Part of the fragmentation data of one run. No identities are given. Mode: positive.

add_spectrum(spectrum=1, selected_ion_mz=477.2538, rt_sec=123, mz_values=[113.073,141.069,150.061,151.061,153.104,157.097,167.082,168.069,199.112,213.098,214.055,221.102,229.154,230.163,234.147,237.115,243.133,246.070,249.090,263.061,378.128,413.229], intensity_values=[0.082,0.083,0.141,0.440,0.055,0.272,0.128,0.173,0.069,0.049,0.115,0.062,1.000,0.122,0.054,0.049,0.055,0.059,0.089,0.087,0.079,0.055])

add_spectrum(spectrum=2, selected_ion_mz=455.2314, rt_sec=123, mz_values=[70.066,84.044,110.102,130.046,136.079,152.065,156.076,166.065,169.134,195.072,197.129,209.095,211.148,213.093,215.140,216.144,225.111,229.092,235.107,245.118,250.156,320.122], intensity_values=[0.314,0.093,0.059,0.059,0.066,0.063,0.111,0.075,0.125,0.059,0.168,0.073,0.129,0.351,1.000,0.158,0.145,0.084,0.075,0.106,0.072,0.073])

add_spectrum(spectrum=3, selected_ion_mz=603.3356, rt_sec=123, mz_values=[70.066,86.092,136.075,147.079,169.135,197.128,203.100,213.092,215.146,227.100,233.125,243.110,244.129,245.136,261.119,261.204,268.088,342.275,390.173,408.191,441.234,504.250], intensity_values=[0.098,0.065,0.210,0.343,0.233,0.181,0.133,0.063,0.074,0.139,0.115,0.057,1.000,0.221,0.094,0.060,0.088,0.057,0.059,0.057,0.085,0.057])

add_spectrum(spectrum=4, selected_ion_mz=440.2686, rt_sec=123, mz_values=[70.066,86.096,129.103,167.084,171.080,183.151,193.132,195.080,196.060,211.141,212.104,213.107,229.153,230.116,264.130,292.131,308.159,309.139,310.144,325.191,327.170,347.126], intensity_values=[0.077,0.156,0.114,0.233,0.104,0.230,0.104,0.124,0.092,0.112,1.000,0.235,0.182,0.240,0.087,0.065,0.080,0.065,0.122,0.092,0.349,0.070])

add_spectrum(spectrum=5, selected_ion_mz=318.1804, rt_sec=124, mz_values=[70.069,84.081,86.094,116.073,120.080,125.072,129.103,130.076,147.113,153.101,158.065,160.078,181.095,186.089,203.122,226.156,227.121,244.167,254.125,255.123,300.169,301.171], intensity_values=[0.103,0.217,0.097,0.151,0.215,0.285,0.099,0.099,0.164,0.333,0.107,0.154,0.134,0.114,0.099,0.127,0.427,0.233,0.107,0.114,1.000,0.164])

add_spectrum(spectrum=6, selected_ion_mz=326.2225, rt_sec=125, mz_values=[61.921,70.066,86.095,95.071,98.058,102.056,116.071,117.078,126.050,127.077,134.104,138.089,158.065,165.139,172.046,183.150,185.163,190.042,213.122,214.125,215.132,229.158], intensity_values=[0.033,0.180,0.281,0.032,0.096,0.027,0.234,0.034,0.035,0.038,0.027,0.029,0.027,0.039,0.110,0.207,0.113,0.053,1.000,0.111,0.029,0.050])

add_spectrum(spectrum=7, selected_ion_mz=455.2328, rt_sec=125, mz_values=[70.066,84.044,86.096,167.086,169.136,181.094,183.149,195.070,209.098,211.145,213.089,215.139,216.141,225.129,229.159,241.086,245.113,255.100,282.122,287.127,328.109,341.185], intensity_values=[0.062,0.041,0.068,0.039,0.118,0.047,0.038,0.049,0.040,0.056,0.066,1.000,0.056,0.035,0.031,0.121,0.105,0.030,0.028,0.026,0.027,0.037])

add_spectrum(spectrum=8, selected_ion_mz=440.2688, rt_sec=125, mz_values=[70.064,86.096,167.081,169.130,171.074,183.152,184.105,185.181,195.076,196.064,211.147,212.104,213.095,227.109,229.160,230.117,244.160,264.151,286.172,309.140,310.144,327.163], intensity_values=[0.102,0.192,0.199,0.102,0.154,0.294,0.562,0.100,0.140,0.211,0.332,1.000,0.372,0.104,0.642,0.329,0.208,0.100,0.114,0.100,0.204,0.541])

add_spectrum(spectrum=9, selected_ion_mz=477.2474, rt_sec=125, mz_values=[69.030,86.096,141.064,150.053,151.062,157.098,168.072,178.137,198.079,214.054,229.157,230.165,231.126,237.126,248.124,249.089,281.062,312.189,338.171,362.151,378.126,413.236], intensity_values=[0.072,0.102,0.093,0.220,0.323,0.330,0.097,0.080,0.083,0.357,1.000,0.150,0.102,0.192,0.070,0.302,0.116,0.118,0.101,0.070,0.148,0.080])

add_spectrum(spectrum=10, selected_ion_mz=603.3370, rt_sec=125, mz_values=[84.039,136.076,147.078,155.092,169.135,197.128,198.130,213.123,215.146,227.099,233.130,244.130,245.133,261.124,262.127,326.175,341.143,360.188,407.194,457.241,489.236,504.244], intensity_values=[0.025,0.105,0.038,0.037,0.155,0.183,0.029,0.028,0.044,0.056,0.102,1.000,0.161,0.068,0.026,0.032,0.031,0.066,0.052,0.027,0.045,0.044])

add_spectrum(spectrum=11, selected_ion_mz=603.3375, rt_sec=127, mz_values=[126.058,136.077,147.076,169.135,170.134,197.130,198.132,227.105,233.130,244.131,245.134,246.138,261.124,342.181,358.168,360.190,361.190,407.195,457.241,504.243], intensity_values=[0.026,0.058,0.144,0.110,0.021,0.167,0.031,0.074,0.092,1.000,0.111,0.027,0.043,0.037,0.027,0.084,0.025,0.068,0.034,0.030])

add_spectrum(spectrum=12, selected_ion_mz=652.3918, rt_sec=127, mz_values=[180.113,198.122,208.111,209.097,213.127,217.119,226.119,276.175,294.178,296.159,314.172,315.173,316.173,321.197,322.179,339.202,391.231,419.234,427.251,436.256,634.357,635.362], intensity_values=[0.049,0.052,0.116,0.091,0.059,0.356,0.072,0.062,0.061,0.038,1.000,0.171,0.035,0.036,0.188,0.265,0.036,0.039,0.081,0.057,0.144,0.042])

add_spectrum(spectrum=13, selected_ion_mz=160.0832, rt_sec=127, mz_values=[78.044,90.044,94.067,95.053,116.053,117.057,118.070,120.055,129.045,130.062,132.089], intensity_values=[0.199,0.185,0.164,0.240,0.164,1.000,0.212,0.226,0.185,0.233,0.178])

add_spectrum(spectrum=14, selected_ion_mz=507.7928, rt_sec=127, mz_values=[181.098,191.080,208.108,213.122,217.120,218.122,226.123,229.152,235.120,237.115,246.121,266.122,279.136,314.170,328.679,345.163,346.159,363.176,364.176,446.228,473.222,474.219], intensity_values=[0.187,0.213,0.192,0.328,1.000,0.185,0.211,0.148,0.403,0.187,0.223,0.604,0.304,0.661,0.241,0.201,0.361,0.637,0.173,0.166,0.166,0.307])

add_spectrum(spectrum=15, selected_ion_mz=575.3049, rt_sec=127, mz_values=[70.066,120.081,173.137,196.075,197.133,198.126,213.114,217.133,218.137,226.116,230.116,233.118,234.110,244.134,245.126,246.118,331.162,332.153,376.193,428.218,429.218,470.238], intensity_values=[0.252,0.422,0.125,0.130,0.106,0.271,0.151,0.597,0.307,0.180,0.276,0.106,0.197,0.173,0.437,0.115,0.525,0.120,0.120,1.000,0.192,0.110])

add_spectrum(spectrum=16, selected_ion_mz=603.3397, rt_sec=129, mz_values=[70.067,136.078,147.078,169.136,197.130,227.103,233.132,244.133,245.134,261.125,360.196,407.196,408.196,457.247,504.248], intensity_values=[0.021,0.062,0.132,0.115,0.167,0.064,0.069,1.000,0.099,0.057,0.048,0.067,0.022,0.021,0.044])

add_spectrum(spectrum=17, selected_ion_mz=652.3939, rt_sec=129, mz_values=[181.101,183.147,195.115,208.109,209.097,211.144,213.120,217.119,226.122,276.172,296.163,314.173,315.176,321.196,322.181,339.206,340.210,419.234,427.257,436.260,634.359,635.352], intensity_values=[0.042,0.039,0.031,0.156,0.039,0.077,0.029,0.262,0.045,0.050,0.049,1.000,0.159,0.079,0.119,0.194,0.034,0.031,0.043,0.037,0.081,0.029])

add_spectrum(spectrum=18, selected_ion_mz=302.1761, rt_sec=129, mz_values=[70.064,72.084,73.081,84.047,93.068,98.059,119.048,127.091,130.052,136.076,147.079,159.070,169.134,170.135,197.129,198.124,215.114,227.105,233.131,234.131,244.130,261.132], intensity_values=[0.414,0.100,0.097,0.217,0.100,0.199,0.105,0.128,0.396,0.601,0.463,0.141,1.000,0.177,0.585,0.228,0.100,0.585,0.639,0.105,0.407,0.115])

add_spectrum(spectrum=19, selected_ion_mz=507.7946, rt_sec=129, mz_values=[110.073,155.093,191.083,208.110,209.098,217.120,235.121,237.122,249.098,266.126,314.174,315.180,328.182,345.167,346.161,347.152,363.182,473.231,474.213,476.254,477.262,491.228], intensity_values=[0.086,0.161,0.168,0.097,0.089,1.000,0.119,0.104,0.089,0.322,0.457,0.122,0.093,0.215,0.174,0.122,0.331,0.171,0.158,0.086,0.073,0.144])

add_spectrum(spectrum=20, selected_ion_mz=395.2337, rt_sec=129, mz_values=[110.074,119.059,155.096,156.100,180.108,195.113,208.107,217.122,218.124,221.095,239.136,249.101,266.128,267.127,302.162,314.173,314.345,321.188,322.181,328.156,339.206,345.171], intensity_values=[1.000,0.096,0.709,0.138,0.138,0.120,0.129,0.329,0.220,0.160,0.107,0.511,0.831,0.260,0.142,0.122,0.096,0.107,0.093,0.135,0.127,0.116])

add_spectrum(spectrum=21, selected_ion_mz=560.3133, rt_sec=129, mz_values=[86.095,102.055,140.071,168.067,199.112,203.105,211.143,217.122,218.123,219.126,227.104,231.101,232.101,245.114,330.206], intensity_values=[0.023,0.022,0.025,0.039,0.033,0.316,0.021,1.000,0.081,0.023,0.020,0.434,0.035,0.073,0.039])

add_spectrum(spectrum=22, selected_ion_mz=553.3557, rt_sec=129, mz_values=[70.067,72.081,130.055,136.072,147.076,169.135,183.151,184.109,197.131,211.146,212.108,213.091,227.106,228.107,229.153,230.118,231.098,244.131,245.132,326.202,327.165,343.198], intensity_values=[0.126,0.064,0.063,0.035,0.134,0.102,0.163,0.079,0.067,0.414,0.251,0.074,0.136,0.042,0.059,0.047,0.040,1.000,0.184,0.036,0.089,0.048])

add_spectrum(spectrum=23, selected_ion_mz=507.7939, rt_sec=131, mz_values=[70.067,110.071,155.095,180.112,181.100,183.149,191.080,208.109,217.120,235.120,237.120,246.123,249.104,266.127,300.143,314.172,345.167,346.154,363.181,446.217,474.212,491.236], intensity_values=[0.207,0.229,0.250,0.144,0.192,0.143,0.233,0.344,1.000,0.245,0.287,0.214,0.159,0.627,0.162,0.921,0.298,0.205,0.427,0.187,0.409,0.155])

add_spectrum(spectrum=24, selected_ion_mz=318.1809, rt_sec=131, mz_values=[70.064,84.079,86.100,120.083,125.081,131.073,145.074,147.114,153.103,172.116,179.114,181.099,182.069,217.132,227.123,244.162,245.137,255.113,256.119,257.117,300.173,301.176], intensity_values=[0.077,0.192,0.066,0.366,0.054,0.081,0.056,0.302,0.178,0.059,0.065,0.241,0.081,0.226,0.332,0.118,0.077,0.139,0.086,0.056,1.000,0.195])

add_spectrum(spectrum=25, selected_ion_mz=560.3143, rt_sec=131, mz_values=[70.067,86.096,140.074,168.069,169.095,185.096,199.111,203.105,204.108,217.120,218.125,219.127,231.100,232.101,245.113,330.202], intensity_values=[0.025,0.039,0.029,0.036,0.031,0.047,0.024,0.281,0.072,1.000,0.065,0.023,0.459,0.055,0.056,0.053])

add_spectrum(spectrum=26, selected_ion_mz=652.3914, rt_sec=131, mz_values=[180.113,181.103,195.113,198.125,207.102,208.109,209.092,211.144,217.119,218.121,226.119,276.174,294.183,314.174,315.177,321.192,322.180,339.207,391.238,419.228,427.257,634.352], intensity_values=[0.051,0.096,0.029,0.056,0.028,0.141,0.045,0.096,0.267,0.036,0.062,0.061,0.038,1.000,0.158,0.124,0.114,0.211,0.062,0.051,0.066,0.071])

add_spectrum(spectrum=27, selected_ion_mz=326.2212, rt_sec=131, mz_values=[70.067,72.082,86.096,116.072,146.024,169.077,169.135,172.042,180.048,181.099,183.148,185.163,190.033,191.076,207.103,208.114,209.101,213.123,215.143,216.146,229.154,304.168], intensity_values=[0.748,0.173,0.341,0.276,0.199,0.099,0.089,0.159,0.269,0.209,0.560,0.305,0.377,0.091,0.120,0.269,0.111,0.305,0.553,0.094,1.000,0.144])

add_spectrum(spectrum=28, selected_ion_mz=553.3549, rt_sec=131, mz_values=[86.098,126.058,147.078,183.150,184.105,195.080,201.123,208.116,211.147,212.107,213.103,227.108,229.160,230.113,244.132,245.131,310.216,325.198,327.171,343.201,407.262,440.253], intensity_values=[0.025,0.029,0.124,0.140,0.036,0.024,0.027,0.023,0.210,0.122,0.023,0.031,0.030,0.036,1.000,0.097,0.044,0.023,0.037,0.025,0.035,0.032])

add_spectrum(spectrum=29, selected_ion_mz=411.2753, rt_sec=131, mz_values=[86.096,110.069,129.110,136.075,153.108,170.140,171.149,185.130,188.073,213.126,215.141,217.120,227.104,229.107,234.122,282.117,296.107,322.168,326.093,349.685,355.190,370.119], intensity_values=[0.102,0.181,0.111,0.085,0.135,0.091,0.313,0.178,0.082,1.000,0.152,0.088,0.096,0.091,0.208,0.096,0.096,0.108,0.094,0.091,0.096,0.091])

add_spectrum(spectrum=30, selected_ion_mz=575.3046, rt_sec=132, mz_values=[120.085,170.065,211.140,215.139,216.096,217.132,218.134,226.121,227.109,229.147,234.121,245.129,246.138,314.138,323.178,331.161,343.184,419.251,428.215,429.225,447.254,575.308], intensity_values=[0.273,0.113,0.100,0.123,0.310,1.000,0.206,0.212,0.100,0.097,0.108,0.396,0.095,0.121,0.171,0.532,0.091,0.093,0.968,0.264,0.102,0.097])

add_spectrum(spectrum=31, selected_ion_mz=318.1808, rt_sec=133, mz_values=[84.087,86.096,93.066,109.082,116.074,120.083,125.073,130.066,132.082,145.071,151.147,153.102,158.046,181.097,227.121,228.115,244.169,249.100,255.118,284.162,300.174,301.168], intensity_values=[0.168,0.153,0.109,0.153,0.102,0.195,0.277,0.148,0.117,0.097,0.097,0.224,0.109,0.229,0.294,0.097,0.353,0.097,0.122,0.100,1.000,0.109])

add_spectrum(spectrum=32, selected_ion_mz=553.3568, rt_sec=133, mz_values=[130.051,147.076,169.135,183.150,197.128,211.145,212.149,227.105,229.158,244.132,245.134,246.136,310.216,343.195,440.258], intensity_values=[0.030,0.111,0.034,0.123,0.042,0.209,0.030,0.059,0.075,1.000,0.087,0.027,0.048,0.035,0.027])

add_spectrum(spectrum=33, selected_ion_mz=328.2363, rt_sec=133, mz_values=[70.066,84.045,95.071,100.025,116.075,169.139,172.074,183.148,185.166,191.048,197.133,198.134,208.114,211.143,213.126,215.143,216.147,217.127,226.155,229.157,230.163,323.176], intensity_values=[0.314,0.073,0.048,0.050,0.196,0.119,0.054,0.233,0.072,0.050,0.091,0.055,0.076,0.088,0.141,1.000,0.132,0.062,0.051,0.815,0.123,0.063])

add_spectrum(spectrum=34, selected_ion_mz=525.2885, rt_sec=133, mz_values=[70.067,86.096,116.069,130.051,147.076,173.090,183.148,198.123,213.120,217.126,226.127,227.104,230.150,239.073,244.131,245.137,294.125,303.191,314.182,347.698,351.225,403.186], intensity_values=[0.022,0.074,0.028,0.028,0.169,0.025,0.055,0.030,0.024,0.037,0.059,0.283,0.025,0.024,1.000,0.111,0.029,0.024,0.029,0.026,0.025,0.023])

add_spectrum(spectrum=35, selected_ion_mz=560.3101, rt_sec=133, mz_values=[86.096,122.097,141.104,156.077,165.073,169.099,184.117,203.103,215.135,217.119,223.069,227.137,245.118,247.142,249.130,263.140,273.080,287.171,335.214,360.193,446.392,476.232], intensity_values=[0.196,0.144,0.310,0.192,0.125,0.435,0.118,0.210,0.144,0.598,0.122,0.140,1.000,0.177,0.151,0.207,0.148,0.129,0.129,0.184,0.133,0.136])

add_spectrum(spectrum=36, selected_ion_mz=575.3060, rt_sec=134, mz_values=[70.068,106.055,115.087,120.084,195.119,198.127,207.124,211.145,216.095,217.135,218.139,226.124,229.155,234.106,245.130,259.097,266.110,313.155,331.170,428.217,429.219,494.103], intensity_values=[0.126,0.111,0.147,0.545,0.103,0.169,0.109,0.145,0.222,0.820,0.239,0.261,0.098,0.137,0.295,0.137,0.085,0.107,0.306,1.000,0.184,0.090])

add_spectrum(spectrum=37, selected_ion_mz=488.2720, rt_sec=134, mz_values=[70.067,86.098,120.083,121.082,147.080,181.068,197.130,199.131,213.119,217.136,233.120,244.131,245.124,246.139,254.155,279.138,298.129,341.183,342.164,378.938,457.244,483.170], intensity_values=[0.253,0.201,0.253,0.180,0.262,0.171,0.146,0.107,0.128,0.622,0.104,0.616,0.893,0.183,0.137,0.168,0.159,1.000,0.125,0.107,0.104,0.131])

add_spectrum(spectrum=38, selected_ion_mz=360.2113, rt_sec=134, mz_values=[86.096,104.051,110.089,116.074,126.082,160.051,165.098,166.090,176.119,181.098,198.120,211.171,218.136,229.157,230.160,235.118,238.049,253.749,263.134,269.134,323.199,326.127], intensity_values=[0.067,0.100,0.067,0.076,0.059,0.067,0.057,0.057,0.055,0.084,0.075,0.059,0.067,1.000,0.171,0.063,0.084,0.082,0.122,0.073,0.059,0.065])

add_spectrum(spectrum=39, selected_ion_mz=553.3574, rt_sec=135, mz_values=[70.066,130.051,147.077,169.134,183.150,197.129,211.147,227.104,244.133,245.135,310.215,343.199], intensity_values=[0.025,0.024,0.146,0.025,0.117,0.025,0.209,0.045,1.000,0.106,0.037,0.025])

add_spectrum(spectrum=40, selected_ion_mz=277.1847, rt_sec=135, mz_values=[70.066,84.044,86.095,98.061,115.087,120.084,130.049,137.066,140.150,147.079,148.093,166.074,169.136,181.134,183.151,194.138,197.131,211.144,225.130,227.107,244.125,264.201], intensity_values=[0.516,0.202,0.173,0.063,0.082,0.057,0.108,0.062,0.050,0.149,0.103,0.058,0.340,0.052,1.000,0.070,0.078,0.629,0.049,0.357,0.128,0.087])

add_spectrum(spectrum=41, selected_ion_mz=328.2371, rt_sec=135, mz_values=[68.049,70.067,71.068,86.096,87.105,98.063,166.140,167.119,169.135,172.052,173.057,183.152,184.151,185.165,211.147,215.142,216.140,229.156,230.158,231.157,241.117,311.133], intensity_values=[0.038,0.165,0.061,0.061,0.037,0.041,0.033,0.044,0.171,0.062,0.036,0.139,0.053,0.073,0.052,1.000,0.128,0.320,0.039,0.035,0.033,0.036])

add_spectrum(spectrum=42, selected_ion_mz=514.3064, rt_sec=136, mz_values=[132.104,155.084,159.078,169.136,187.074,197.131,198.132,243.136,244.133,254.154,256.135,284.125,285.133,300.152,302.137,318.166,355.194,369.212,383.193,397.205,415.223,416.222], intensity_values=[0.081,0.669,0.376,0.340,0.134,0.552,0.145,0.397,0.175,0.104,0.217,1.000,0.111,0.081,0.193,0.179,0.207,0.103,0.103,0.079,0.951,0.244])

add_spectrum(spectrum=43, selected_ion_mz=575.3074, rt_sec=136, mz_values=[120.079,121.083,183.150,198.128,211.148,216.095,217.137,226.120,229.135,244.128,245.128,314.136,323.167,331.165,332.161,342.187,376.189,428.211,429.223,447.263,448.253,575.314], intensity_values=[0.164,0.082,0.121,0.129,0.083,0.152,0.820,0.152,0.096,0.244,0.434,0.139,0.189,0.420,0.095,0.121,0.088,1.000,0.262,0.154,0.091,0.421])

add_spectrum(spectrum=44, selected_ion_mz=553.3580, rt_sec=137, mz_values=[70.066,147.078,169.134,183.150,197.131,211.146,212.146,227.104,244.132,245.134,292.202,310.212,343.198], intensity_values=[0.024,0.134,0.025,0.122,0.021,0.194,0.022,0.045,1.000,0.081,0.022,0.038,0.025])

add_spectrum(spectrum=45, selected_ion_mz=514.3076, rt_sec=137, mz_values=[70.067,127.089,155.081,159.076,169.137,187.073,197.130,229.149,243.135,254.149,256.128,261.139,284.125,285.128,302.134,318.170,355.199,369.216,383.195,397.208,415.217,416.226], intensity_values=[0.083,0.081,0.508,0.124,0.226,0.245,0.336,0.107,0.294,0.155,0.189,0.113,0.907,0.109,0.134,0.137,0.070,0.068,0.095,0.190,1.000,0.209])

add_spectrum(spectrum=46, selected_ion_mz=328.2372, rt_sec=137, mz_values=[70.065,86.095,116.073,144.047,146.043,156.073,169.134,180.108,183.074,183.151,185.167,190.032,191.040,192.026,211.143,213.125,215.141,216.143,223.145,229.159,230.155,231.166], intensity_values=[0.119,0.108,0.063,0.073,0.050,0.049,0.045,0.044,0.044,0.156,0.067,0.097,0.083,0.044,0.078,0.059,1.000,0.068,0.047,0.181,0.061,0.044])

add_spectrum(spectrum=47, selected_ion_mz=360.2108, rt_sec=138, mz_values=[70.068,104.053,106.048,111.054,116.067,120.080,136.089,141.071,163.085,166.090,183.140,188.090,200.058,201.120,202.109,217.134,229.158,230.154,245.132,263.136,286.113,330.202], intensity_values=[0.066,0.081,0.044,0.044,0.045,0.129,0.041,0.044,0.048,0.055,0.044,0.048,0.041,0.041,0.074,0.080,1.000,0.137,0.048,0.100,0.043,0.056])

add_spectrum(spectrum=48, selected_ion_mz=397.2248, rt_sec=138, mz_values=[70.065,86.102,110.072,127.083,138.082,143.119,155.088,167.118,183.149,213.121,215.181,229.152,230.152,245.122,246.125,249.095,266.120,283.145,314.175,328.163,345.163,367.156], intensity_values=[0.239,0.051,0.070,0.088,0.054,0.059,0.086,0.054,0.139,0.093,0.053,1.000,0.075,0.053,0.051,0.086,0.163,0.051,0.059,0.059,0.116,0.067])

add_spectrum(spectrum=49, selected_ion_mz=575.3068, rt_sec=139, mz_values=[115.086,120.080,195.114,198.125,216.100,217.134,218.138,226.120,230.104,234.112,245.130,246.137,314.137,323.176,324.168,331.163,332.162,341.179,342.184,428.214,429.213,470.235], intensity_values=[0.081,0.284,0.116,0.180,0.140,0.855,0.160,0.418,0.066,0.158,0.509,0.071,0.141,0.134,0.059,0.716,0.106,0.105,0.073,1.000,0.158,0.066])

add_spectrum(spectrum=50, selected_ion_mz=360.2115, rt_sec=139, mz_values=[70.067,71.068,86.096,98.056,104.052,116.073,120.083,181.097,183.150,184.157,201.101,217.131,218.145,229.155,230.157,231.155,239.141,243.129,247.114,263.138,312.196], intensity_values=[0.224,0.036,0.044,0.023,0.092,0.029,0.065,0.029,0.156,0.020,0.035,0.029,0.022,1.000,0.126,0.021,0.020,0.021,0.034,0.053,0.027])

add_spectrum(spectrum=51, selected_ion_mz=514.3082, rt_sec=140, mz_values=[70.065,132.104,152.112,155.082,187.073,197.129,211.155,213.122,216.142,217.135,229.155,233.153,243.133,244.139,254.144,256.129,284.124,318.164,383.186,397.204,415.218,416.217], intensity_values=[0.304,0.149,0.140,0.459,0.365,0.398,0.143,0.170,0.193,0.135,0.667,0.135,0.424,0.172,0.140,0.313,0.848,0.155,0.172,0.237,1.000,0.436])

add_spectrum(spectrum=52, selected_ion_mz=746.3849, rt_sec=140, mz_values=[129.105,139.087,147.112,195.081,209.131,217.134,226.156,244.168,245.162,259.083,281.014,328.136,356.128,391.234,411.207,475.203,486.273,487.267,488.287,489.279,682.359,683.360], intensity_values=[0.069,0.053,0.112,0.079,0.063,0.495,0.148,1.000,0.131,0.133,0.047,0.082,0.093,0.071,0.050,0.096,0.064,0.051,0.184,0.049,0.567,0.181])

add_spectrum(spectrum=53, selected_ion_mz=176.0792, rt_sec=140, mz_values=[68.017,84.068,92.062,105.032,116.049,130.064,131.073,146.058,158.063,159.069,160.073,161.052,162.048,174.092], intensity_values=[0.067,0.055,0.045,0.050,0.045,0.208,0.091,0.052,0.124,1.000,0.208,0.038,0.041,0.194])

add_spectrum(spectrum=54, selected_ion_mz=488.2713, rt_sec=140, mz_values=[70.062,104.055,120.083,121.084,147.074,148.083,183.152,201.141,211.143,217.134,218.135,227.106,233.131,244.131,245.122,253.169,261.125,275.084,279.134,341.185,342.184,374.187], intensity_values=[0.105,0.046,0.228,0.071,0.242,0.063,0.092,0.052,0.295,0.693,0.190,0.105,0.069,1.000,0.461,0.051,0.122,0.047,0.065,0.873,0.150,0.062])

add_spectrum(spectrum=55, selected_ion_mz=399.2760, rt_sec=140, mz_values=[70.068,129.103,143.122,149.070,166.076,171.115,183.149,184.150,185.129,192.070,211.150,221.121,226.106,227.132,229.154,230.158,233.098,244.122,255.143,272.184,295.229,367.168], intensity_values=[0.083,0.056,0.168,0.052,0.052,0.055,0.128,0.068,0.068,0.045,0.063,0.056,0.054,0.045,1.000,0.117,0.048,0.049,0.052,0.039,0.041,0.055])

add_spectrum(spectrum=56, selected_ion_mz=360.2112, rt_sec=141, mz_values=[70.066,98.061,104.054,116.073,153.099,181.096,183.150,201.113,217.131,229.157,230.158,263.138,264.147], intensity_values=[0.116,0.028,0.086,0.036,0.035,0.027,0.051,0.036,0.071,1.000,0.109,0.053,0.022])

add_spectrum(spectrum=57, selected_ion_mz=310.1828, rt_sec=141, mz_values=[70.065,84.084,101.105,105.059,120.085,129.098,130.095,147.114,148.107,181.119,182.090,213.120,217.138,219.136,226.157,227.160,228.104,244.169,246.165,274.155,291.062,304.168], intensity_values=[0.160,0.127,0.060,0.067,0.258,0.104,0.073,0.224,0.100,0.062,0.056,0.116,0.260,0.073,0.187,0.060,0.073,1.000,0.058,0.073,0.075,0.067])

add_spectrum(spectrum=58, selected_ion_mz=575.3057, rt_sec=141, mz_values=[70.066,98.060,120.083,127.091,198.127,213.122,216.102,217.135,226.121,230.122,234.113,245.130,313.158,314.143,323.173,331.160,332.159,341.174,410.213,428.218,429.222,486.267], intensity_values=[0.142,0.090,0.171,0.097,0.111,0.106,0.204,0.842,0.253,0.126,0.109,0.699,0.130,0.178,0.110,0.495,0.187,0.094,0.098,1.000,0.185,0.130])

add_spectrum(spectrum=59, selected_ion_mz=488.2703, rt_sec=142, mz_values=[70.066,115.087,120.084,130.056,136.079,147.078,183.147,195.111,211.149,217.135,218.139,227.107,233.125,244.133,245.130,246.133,261.132,277.033,341.185,342.187,343.197,404.415], intensity_values=[0.101,0.046,0.221,0.057,0.062,0.238,0.063,0.080,0.069,0.500,0.125,0.083,0.071,1.000,0.378,0.061,0.072,0.029,0.620,0.144,0.054,0.031])

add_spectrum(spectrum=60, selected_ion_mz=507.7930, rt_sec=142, mz_values=[110.071,155.105,181.098,183.147,188.064,211.140,215.136,217.119,233.112,237.124,249.105,266.126,284.122,286.156,312.193,314.174,328.183,345.165,346.156,363.181,446.218,491.234], intensity_values=[0.276,0.158,0.339,0.164,0.184,0.197,0.306,1.000,0.171,0.214,0.184,0.362,0.171,0.230,0.319,0.793,0.184,0.211,0.214,0.299,0.217,0.214])

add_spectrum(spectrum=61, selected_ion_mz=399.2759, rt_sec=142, mz_values=[70.068,94.067,110.069,116.074,155.099,165.106,183.149,211.143,213.130,215.133,227.152,229.156,230.160,247.122,253.109,263.134,265.102,266.124,284.180,342.146,375.361,396.152], intensity_values=[0.126,0.078,0.059,0.132,0.132,0.069,0.197,0.076,0.094,0.061,0.080,1.000,0.130,0.065,0.086,0.076,0.080,0.065,0.084,0.069,0.071,0.069])

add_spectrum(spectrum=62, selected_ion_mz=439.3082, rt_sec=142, mz_values=[70.061,86.096,98.062,116.071,124.112,183.149,195.119,197.143,200.143,201.129,211.146,212.151,213.123,229.158,230.151,263.145,289.140,306.183,308.205,326.211,327.213,420.257], intensity_values=[0.066,0.084,0.064,0.126,0.069,1.000,0.066,0.075,0.154,0.122,0.993,0.077,0.293,0.578,0.094,0.075,0.066,0.069,0.096,0.385,0.103,0.066])

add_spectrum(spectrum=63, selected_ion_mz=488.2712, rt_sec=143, mz_values=[70.066,86.096,120.083,136.081,147.081,167.160,183.156,196.083,211.147,217.135,218.137,227.107,233.137,244.131,245.127,246.136,255.142,261.133,279.141,341.184,342.184,421.382], intensity_values=[0.144,0.112,0.391,0.059,0.138,0.054,0.099,0.073,0.124,0.606,0.168,0.086,0.174,0.943,0.362,0.090,0.056,0.112,0.102,1.000,0.159,0.064])

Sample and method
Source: Pseudomonas aeruginosa
Instrument: microTOF LC
Study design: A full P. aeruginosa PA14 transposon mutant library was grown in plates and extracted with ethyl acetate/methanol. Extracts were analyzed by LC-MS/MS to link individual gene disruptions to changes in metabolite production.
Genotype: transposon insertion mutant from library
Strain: PA14
Extract: ethyl acetate/methanol
Title: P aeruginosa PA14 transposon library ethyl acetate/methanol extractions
